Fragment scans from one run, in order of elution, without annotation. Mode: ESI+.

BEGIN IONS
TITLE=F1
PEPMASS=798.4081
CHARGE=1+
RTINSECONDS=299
83.0496 6
89.0601 7
101.0600 3
111.0442 15
113.0598 2
127.0753 4
129.0546 5
133.0858 3
137.0596 4
149.0707 2
155.0700 100
156.0734 10
173.0807 35
174.0840 3
193.0971 3
199.0962 4
217.1067 27
218.1098 3
231.1124 2
259.1073 6
260.1104 2
261.1329 7
389.1800 5
433.2065 6
476.2082 4
605.2792 2
649.3055 3
693.3305 2
737.3571 2
781.3837 9
782.3868 4
END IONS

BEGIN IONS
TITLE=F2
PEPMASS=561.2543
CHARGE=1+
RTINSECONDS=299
83.0496 9
89.0601 9
100.0522 14
101.0600 5
111.0442 23
113.0598 3
127.0753 5
129.0546 10
133.0858 5
155.0700 100
156.0734 9
173.0806 88
174.0839 8
199.0961 4
208.1014 22
217.1067 35
218.1100 4
261.1329 5
316.1510 6
345.1538 4
389.1799 5
433.2058 2
561.2531 9
END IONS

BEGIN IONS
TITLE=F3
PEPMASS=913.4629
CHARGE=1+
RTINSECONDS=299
83.0496 8
89.0601 15
101.0599 3
109.0649 3
111.0442 17
113.0598 2
127.0753 5
129.0545 5
133.0858 7
137.0595 6
155.0700 100
156.0734 8
173.0806 35
174.0839 3
181.0856 3
199.0962 5
217.1067 28
218.1100 3
261.1328 10
305.1589 2
389.1799 6
433.2060 7
477.2322 2
649.3060 2
END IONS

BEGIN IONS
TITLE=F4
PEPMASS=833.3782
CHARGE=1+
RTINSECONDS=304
83.0496 8
101.0600 5
111.0442 40
112.0475 3
123.0804 4
127.0753 4
129.0546 17
147.0648 5
147.0800 3
155.0701 100
156.0734 8
173.0807 42
174.0839 3
175.0747 4
185.0806 4
199.0962 4
217.1068 36
218.1102 4
221.0806 2
229.1066 13
247.0962 2
261.1328 3
345.1540 2
371.1694 2
389.1800 9
433.2060 11
434.2115 3
649.3056 3
833.3766 48
END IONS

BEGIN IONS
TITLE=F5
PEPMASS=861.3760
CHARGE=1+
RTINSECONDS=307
83.0496 6
89.0601 4
107.0704 7
111.0442 23
127.0753 4
129.0546 6
149.0708 33
155.0700 100
156.0735 8
167.0815 4
173.0807 25
175.0503 4
175.0865 8
193.0969 30
213.1019 4
217.1068 31
219.0761 42
220.0794 5
231.1123 7
241.0967 10
255.1333 4
259.1073 30
260.1107 4
261.1329 6
277.1547 4
281.1128 5
303.1332 9
321.1443 6
347.1595 6
365.1700 27
366.1732 6
389.1799 4
433.2062 12
435.1745 4
581.2700 7
861.3745 8
END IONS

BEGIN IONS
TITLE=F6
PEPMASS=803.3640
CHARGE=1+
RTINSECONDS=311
83.0501 1
89.0602 3
103.0766 2
111.0454 2
129.0554 1
133.0869 1
147.1028 1
155.0701 10
156.0752 1
173.0829 5
200.2368 3
217.1071 4
219.0794 2
233.0950 1
261.1352 1
327.1454 1
399.1676 1
433.2146 1
473.2064 1
543.2476 1
615.2735 2
759.3491 1
803.3651 100
END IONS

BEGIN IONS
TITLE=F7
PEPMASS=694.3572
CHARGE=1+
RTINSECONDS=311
83.0496 7
83.0860 2
89.0600 3
101.0601 2
111.0442 16
113.0599 2
127.0753 5
129.0547 6
137.0598 2
155.0701 100
156.0735 14
173.0807 27
174.0842 4
199.0962 4
217.1068 26
218.1102 5
261.1328 6
389.1800 4
401.1794 2
433.2067 5
605.2787 3
649.3058 17
650.3090 6
694.3565 6
END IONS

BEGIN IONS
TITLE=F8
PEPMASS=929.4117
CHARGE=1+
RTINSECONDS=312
83.0496 6
89.0602 3
101.0601 2
107.0705 4
111.0443 19
127.0754 4
129.0546 4
155.0701 100
156.0735 8
173.0807 29
174.0841 2
175.0500 3
199.0964 3
201.0654 2
217.1068 36
218.1100 4
219.0762 41
220.0794 5
261.1329 8
263.1021 4
281.1128 6
325.1388 4
389.1803 6
433.2063 15
434.2092 4
435.1741 4
649.3060 6
650.3101 2
929.4111 2
END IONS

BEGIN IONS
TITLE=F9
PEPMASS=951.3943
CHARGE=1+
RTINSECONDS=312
111.0452 1
155.0696 2
173.0825 1
219.0794 1
237.9820 1
759.3497 1
777.3634 1
907.4167 1
908.4171 1
951.3930 100
END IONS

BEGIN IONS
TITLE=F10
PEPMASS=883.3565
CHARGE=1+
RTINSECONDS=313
83.0496 3
89.0600 1
101.0598 1
111.0442 7
113.0596 1
127.0753 2
129.0546 2
149.0709 2
155.0701 47
173.0807 17
175.0502 1
199.0961 2
201.0663 1
217.1068 17
219.0761 16
237.0862 2
245.1011 1
261.1330 5
263.1026 2
281.1124 2
325.1409 2
345.1545 2
389.1794 6
405.1640 1
433.2063 6
435.1742 2
543.2421 1
561.2531 1
605.2798 3
649.3123 1
709.3130 2
710.3199 1
717.2874 2
735.2884 3
736.2995 1
883.3568 100
END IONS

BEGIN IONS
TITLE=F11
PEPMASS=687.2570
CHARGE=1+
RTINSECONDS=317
83.0496 8
89.0610 9
101.0611 7
103.0755 9
111.0443 24
123.0818 2
123.0931 4
127.0769 4
129.0546 11
133.0870 2
149.0708 12
149.0977 4
155.0700 89
156.0735 9
173.0807 37
174.0861 4
193.0999 4
199.1000 4
217.1068 35
218.1131 4
219.0762 6
251.0830 4
259.1108 2
261.1369 6
273.0687 4
389.1883 5
433.2080 9
641.2849 2
687.2615 100
END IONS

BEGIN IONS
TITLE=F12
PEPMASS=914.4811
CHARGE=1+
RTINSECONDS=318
83.0496 7
89.0601 11
101.0600 4
109.0651 3
111.0442 25
112.0478 2
115.0754 3
127.0755 4
129.0546 13
133.0860 5
137.0597 6
143.0700 3
147.0649 2
155.0701 100
156.0736 8
161.0808 6
173.0807 49
174.0841 4
187.0963 13
199.0962 5
217.1068 31
218.1100 3
227.1280 5
249.1334 3
261.1328 10
305.1586 2
345.1541 3
389.1804 8
403.1947 5
417.2110 3
433.2067 13
434.2103 4
589.2839 2
633.3099 2
649.3062 6
END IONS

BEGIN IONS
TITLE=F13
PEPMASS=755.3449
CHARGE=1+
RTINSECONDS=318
83.0503 2
87.0452 1
89.0608 2
101.0611 1
103.0754 3
111.0441 5
115.0759 1
123.0921 1
127.0683 1
127.0768 2
129.0559 2
133.0662 1
133.0865 1
149.0728 2
155.0700 24
156.0755 3
173.0806 10
193.0981 1
199.0989 1
217.1068 9
218.1119 1
219.0785 2
232.2563 1
261.1366 3
389.1857 1
433.2068 4
608.2988 1
649.3156 1
755.3448 100
END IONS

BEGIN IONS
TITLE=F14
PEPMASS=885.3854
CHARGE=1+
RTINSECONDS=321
83.0496 6
89.0601 2
101.0600 3
107.0706 3
111.0443 16
127.0754 5
129.0547 6
155.0701 100
156.0735 8
173.0808 36
174.0842 3
175.0504 2
199.0962 3
217.1068 38
218.1102 4
219.0762 46
220.0795 6
237.0867 4
261.1329 10
263.1024 5
281.1128 7
325.1390 6
345.1540 2
347.1593 2
389.1801 13
390.1825 3
391.1468 2
433.2064 12
434.2094 3
435.1743 6
605.2800 6
606.2837 2
649.3042 2
885.3854 4
END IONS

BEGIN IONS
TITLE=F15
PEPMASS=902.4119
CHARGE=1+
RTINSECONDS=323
83.0496 5
101.0601 2
107.0704 3
111.0443 16
127.0755 3
129.0546 5
155.0701 100
156.0735 8
173.0807 37
174.0838 3
199.0962 4
217.1068 41
218.1102 4
219.0761 47
220.0795 6
237.0865 4
261.1329 12
263.1022 5
270.3150 3
281.1128 8
325.1389 7
345.1538 3
347.1596 3
389.1800 14
390.1828 3
391.1473 3
433.2063 16
434.2093 4
435.1745 8
477.2322 2
605.2800 8
606.2831 3
607.2486 2
649.3060 3
885.3851 8
886.3884 4
END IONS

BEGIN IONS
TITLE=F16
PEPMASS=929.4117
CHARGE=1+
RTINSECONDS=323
83.0496 6
89.0601 3
101.0599 2
107.0705 4
111.0442 19
127.0753 4
129.0546 4
155.0700 100
156.0734 8
173.0807 29
174.0840 2
175.0502 2
199.0962 3
217.1068 37
218.1101 4
219.0760 47
220.0793 5
261.1327 8
263.1022 4
281.1126 7
325.1388 7
347.1599 2
389.1801 6
433.2061 16
434.2092 4
435.1746 5
649.3054 7
650.3094 3
END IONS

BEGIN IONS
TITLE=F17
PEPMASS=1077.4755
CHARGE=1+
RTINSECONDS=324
83.0496 6
89.0601 4
107.0704 5
111.0442 21
127.0754 4
129.0546 6
149.0708 30
155.0701 100
156.0735 7
173.0807 28
175.0500 7
175.0865 8
193.0969 24
213.1018 9
215.1176 4
217.1068 34
218.1100 4
219.0761 36
220.0794 4
231.1125 6
241.0968 6
259.1073 31
260.1102 4
261.1329 7
281.1129 4
303.1332 7
323.1131 7
347.1591 3
365.1700 18
367.1393 4
389.1810 4
391.1462 3
433.2058 12
435.1738 4
581.2701 5
649.3063 4
END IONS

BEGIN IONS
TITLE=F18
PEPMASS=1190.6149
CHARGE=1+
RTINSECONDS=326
81.0704 2
83.0496 7
89.0601 11
101.0600 3
109.0649 4
111.0442 16
113.0598 2
127.0753 5
129.0545 6
133.0858 5
137.0596 6
155.0700 100
156.0734 7
173.0806 32
174.0839 3
181.0855 4
199.0962 5
217.1067 24
218.1099 2
261.1327 8
389.1797 5
433.2061 5
END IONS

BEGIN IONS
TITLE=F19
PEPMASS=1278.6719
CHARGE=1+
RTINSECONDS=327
81.0704 2
83.0496 8
87.0445 3
89.0601 15
101.0600 3
109.0650 4
111.0442 16
113.0598 2
127.0754 5
129.0546 6
133.0859 7
137.0596 7
155.0701 100
156.0735 7
173.0807 35
174.0839 2
181.0856 5
199.0963 7
217.1068 27
218.1099 2
243.1223 2
261.1328 11
305.1593 2
389.1797 7
433.2064 8
477.2320 3
649.3058 2
END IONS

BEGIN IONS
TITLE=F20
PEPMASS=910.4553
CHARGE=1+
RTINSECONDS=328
83.0496 6
111.0442 15
127.0753 4
129.0546 3
155.0701 100
156.0734 10
173.0806 25
174.0840 3
199.0961 3
217.1067 24
218.1101 3
261.1329 5
389.1799 6
433.2059 7
865.4048 9
866.4078 3
910.4474 3
END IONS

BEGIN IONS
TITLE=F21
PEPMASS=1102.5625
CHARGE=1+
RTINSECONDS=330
83.0496 7
89.0601 9
101.0600 2
109.0650 2
111.0442 15
113.0598 2
127.0753 4
129.0546 5
133.0858 4
137.0595 6
155.0700 100
156.0734 8
173.0806 32
174.0839 2
181.0854 3
199.0962 6
217.1067 26
218.1100 2
261.1327 8
389.1799 7
433.2061 7
477.2317 2
649.3047 2
END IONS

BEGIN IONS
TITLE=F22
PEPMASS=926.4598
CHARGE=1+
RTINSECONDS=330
83.0496 6
111.0442 14
127.0753 4
129.0546 5
137.0596 2
155.0700 100
156.0734 9
173.0806 26
174.0838 2
199.0962 3
217.1067 25
218.1102 3
261.1327 6
389.1800 5
433.2061 7
865.4047 5
866.4081 3
909.4310 9
910.4338 6
END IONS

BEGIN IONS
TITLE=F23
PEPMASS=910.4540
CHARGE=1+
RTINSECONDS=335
83.0496 6
101.0600 2
111.0442 15
113.0597 2
127.0753 4
129.0546 6
155.0700 100
156.0734 12
173.0806 24
174.0838 3
199.0962 4
217.1066 23
218.1099 3
261.1328 5
389.1797 5
433.2062 7
434.2094 2
865.4045 8
866.4082 4
910.4500 3
END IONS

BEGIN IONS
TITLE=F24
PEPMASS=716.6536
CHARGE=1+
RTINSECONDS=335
83.0498 6
87.0451 4
89.0552 3
89.0600 18
101.0607 4
103.0756 41
111.0442 27
113.0605 7
123.0931 3
127.0761 4
129.0560 12
129.0920 4
133.0872 9
145.0692 3
147.1027 3
149.0706 15
155.0701 100
156.0755 14
173.0804 37
174.0862 3
175.0887 2
193.0990 9
199.0981 3
208.1044 5
217.1068 24
218.1124 4
219.0793 12
261.1371 9
268.9818 11
269.9815 4
270.3190 9
344.9793 4
365.1758 3
433.2118 3
447.3513 3
626.3195 3
END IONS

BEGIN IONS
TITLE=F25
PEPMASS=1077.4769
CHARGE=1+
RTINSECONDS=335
83.0496 7
89.0600 4
107.0704 5
111.0442 23
127.0754 4
129.0546 6
149.0708 28
155.0700 100
156.0734 8
173.0807 25
175.0501 5
175.0866 7
193.0969 25
199.0963 3
213.1017 6
215.1177 4
217.1067 29
218.1102 3
219.0761 32
220.0793 4
231.1124 7
241.0966 8
255.1334 3
259.1072 30
260.1105 5
261.1327 5
281.1125 4
303.1333 7
323.1132 4
347.1595 5
365.1698 20
366.1726 4
389.1794 3
433.2060 10
435.1739 3
581.2700 5
END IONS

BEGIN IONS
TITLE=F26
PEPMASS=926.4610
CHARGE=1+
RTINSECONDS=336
83.0496 6
83.0861 2
101.0600 2
111.0442 16
127.0754 4
129.0546 5
137.0597 2
155.0701 100
156.0734 6
173.0807 29
174.0839 2
199.0962 6
217.1067 31
218.1100 3
261.1327 7
345.1540 2
389.1800 8
433.2062 16
434.2092 3
477.2299 2
605.2801 3
649.3054 5
865.4015 3
866.4059 2
909.4318 3
910.4349 2
END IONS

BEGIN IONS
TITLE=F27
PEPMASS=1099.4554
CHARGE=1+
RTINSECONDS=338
83.0503 4
83.0865 1
111.0442 9
127.0767 1
129.0555 2
155.0701 53
173.0805 17
199.0984 1
217.1065 16
219.0761 17
261.1371 4
263.1060 1
325.1422 2
389.1819 5
433.2051 7
605.2881 1
649.3201 1
691.3114 1
777.3604 1
925.4140 1
951.4075 2
1099.4553 100
END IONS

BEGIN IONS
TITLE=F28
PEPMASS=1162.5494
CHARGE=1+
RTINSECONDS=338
83.0496 6
107.0705 2
111.0442 15
127.0753 4
129.0546 5
155.0700 100
156.0734 6
173.0806 27
175.0504 2
199.0962 4
217.1067 31
218.1098 3
219.0760 37
220.0791 3
251.0798 3
261.1328 6
263.1020 3
281.1127 4
325.1389 4
389.1802 6
433.2060 13
434.2094 3
435.1750 4
649.3048 6
650.3109 2
865.4064 2
END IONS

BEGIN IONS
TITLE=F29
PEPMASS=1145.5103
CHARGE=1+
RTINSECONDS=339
83.0496 6
89.0601 2
101.0600 2
107.0704 2
111.0442 16
113.0597 2
127.0754 4
129.0546 5
155.0700 100
156.0734 7
173.0807 27
174.0841 2
199.0960 4
217.1068 33
218.1098 3
219.0761 34
220.0795 3
261.1325 7
263.1017 3
281.1125 4
325.1394 4
389.1801 6
433.2061 13
434.2098 3
435.1753 4
605.2806 2
649.3058 5
865.4000 2
END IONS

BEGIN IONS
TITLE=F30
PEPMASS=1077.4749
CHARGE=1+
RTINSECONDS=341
83.0496 6
89.0601 4
107.0705 5
111.0443 21
127.0754 4
129.0546 5
149.0708 32
155.0700 100
156.0734 8
173.0807 27
175.0500 6
175.0868 7
193.0969 25
199.0965 4
213.1019 9
215.1176 5
217.1068 35
219.0761 35
231.1125 9
241.0973 6
255.1334 4
259.1073 36
260.1104 4
261.1329 7
281.1125 4
303.1336 8
323.1133 9
365.1701 20
366.1737 4
367.1399 5
389.1799 5
429.1755 4
433.2063 14
435.1833 4
581.2703 5
649.3083 5
END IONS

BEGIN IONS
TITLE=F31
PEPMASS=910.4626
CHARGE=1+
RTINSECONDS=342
83.0496 7
89.0609 3
101.0609 2
111.0442 15
127.0769 4
129.0547 4
155.0701 100
156.0735 9
173.0807 26
199.0993 4
217.1068 29
218.1139 3
261.1335 5
345.1566 2
389.1786 5
433.2061 10
821.3941 4
822.3962 3
865.4040 23
866.4095 10
910.4641 8
END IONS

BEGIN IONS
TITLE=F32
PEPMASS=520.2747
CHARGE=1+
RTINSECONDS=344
83.0497 3
86.0969 10
103.0756 5
111.0443 5
123.0806 2
124.9998 5
127.0753 2
129.0546 2
155.0700 47
156.0735 4
167.1177 5
173.0806 7
184.0731 100
185.0766 6
199.0959 2
217.1066 5
225.0427 3
261.1323 2
337.2730 10
389.1800 3
415.1953 3
433.2059 4
459.2216 11
460.2255 3
END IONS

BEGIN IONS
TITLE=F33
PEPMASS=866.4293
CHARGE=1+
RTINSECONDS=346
83.0496 7
101.0599 4
111.0441 20
113.0597 2
127.0752 4
129.0545 8
155.0699 100
156.0733 10
173.0805 38
174.0838 4
199.0961 3
217.1066 27
218.1099 4
227.1273 3
261.1325 3
345.1536 3
389.1796 8
433.2060 5
849.4095 9
850.4126 5
END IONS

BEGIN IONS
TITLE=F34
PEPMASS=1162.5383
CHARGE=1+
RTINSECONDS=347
83.0496 6
89.0601 3
107.0704 3
111.0442 16
127.0753 4
129.0545 5
155.0700 100
156.0734 7
173.0807 27
174.0839 2
199.0963 4
217.1067 35
218.1101 3
219.0760 40
220.0793 4
261.1327 8
263.1021 4
281.1125 5
325.1387 6
347.1594 2
389.1797 6
391.1483 2
433.2060 16
434.2093 3
435.1747 6
477.2315 2
649.3056 8
650.3086 3
651.2750 2
865.4045 3
END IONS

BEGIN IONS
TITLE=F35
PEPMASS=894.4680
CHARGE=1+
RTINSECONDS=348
83.0504 7
89.0608 2
101.0599 5
103.0757 3
111.0442 22
113.0609 2
127.0751 4
129.0546 10
155.0701 100
156.0734 8
173.0807 43
174.0839 3
199.0988 3
217.1066 30
218.1106 3
227.1277 4
245.1419 2
261.1328 6
345.1538 4
389.1796 10
433.2062 9
805.3990 2
849.4100 17
850.4134 4
894.4622 4
END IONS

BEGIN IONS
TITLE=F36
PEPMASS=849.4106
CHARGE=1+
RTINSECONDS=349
83.0496 8
101.0600 5
111.0442 26
127.0753 4
129.0546 9
155.0700 100
156.0734 8
173.0806 43
174.0839 4
183.1014 2
199.0962 3
217.1067 26
218.1100 3
227.1273 4
261.1328 2
345.1537 4
389.1799 9
433.2061 4
849.4095 4
END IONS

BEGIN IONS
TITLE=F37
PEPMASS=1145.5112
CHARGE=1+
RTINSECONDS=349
83.0496 7
89.0601 2
107.0705 3
111.0442 17
113.0597 2
127.0753 4
129.0546 5
155.0700 100
156.0734 7
173.0807 27
199.0963 4
217.1067 32
218.1100 3
219.0760 37
220.0793 4
261.1327 7
263.1020 4
281.1126 5
325.1387 6
347.1591 2
389.1798 6
433.2060 14
434.2094 3
435.1743 4
649.3053 6
650.3097 2
END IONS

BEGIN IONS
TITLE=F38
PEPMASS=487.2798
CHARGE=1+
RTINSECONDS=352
103.0756 2
117.0910 2
123.0805 100
124.0838 10
155.0701 7
175.0500 12
193.0605 46
194.0640 5
233.0918 2
297.1227 10
298.1260 2
315.1332 28
316.1358 6
333.1437 3
355.1642 3
411.2271 42
412.2303 14
447.3460 2
END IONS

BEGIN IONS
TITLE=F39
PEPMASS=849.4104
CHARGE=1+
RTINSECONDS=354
83.0496 8
101.0600 5
111.0442 24
127.0754 4
129.0545 10
155.0701 100
156.0734 9
173.0806 44
174.0840 4
183.1015 3
199.0961 3
217.1067 29
218.1101 3
227.1274 5
245.1380 2
261.1331 3
345.1537 4
389.1798 11
390.1830 2
433.2061 6
849.4127 7
END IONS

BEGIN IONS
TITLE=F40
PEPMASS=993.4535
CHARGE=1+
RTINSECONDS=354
83.0496 7
101.0600 3
111.0442 16
127.0753 5
129.0546 6
155.0701 100
156.0734 8
173.0807 42
174.0840 3
199.0962 3
217.1067 27
218.1100 3
261.1326 2
345.1535 4
389.1799 11
390.1832 2
433.2061 4
605.2803 3
993.4490 2
END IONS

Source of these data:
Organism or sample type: Homo sapiens
Mass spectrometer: Q Exactive
Study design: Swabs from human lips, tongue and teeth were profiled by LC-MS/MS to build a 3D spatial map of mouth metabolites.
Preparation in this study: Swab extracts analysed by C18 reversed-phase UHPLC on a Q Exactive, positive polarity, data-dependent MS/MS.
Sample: material: mouth swab; method: C18 RP-UHPLC, Q Exactive, positive mode
Dataset: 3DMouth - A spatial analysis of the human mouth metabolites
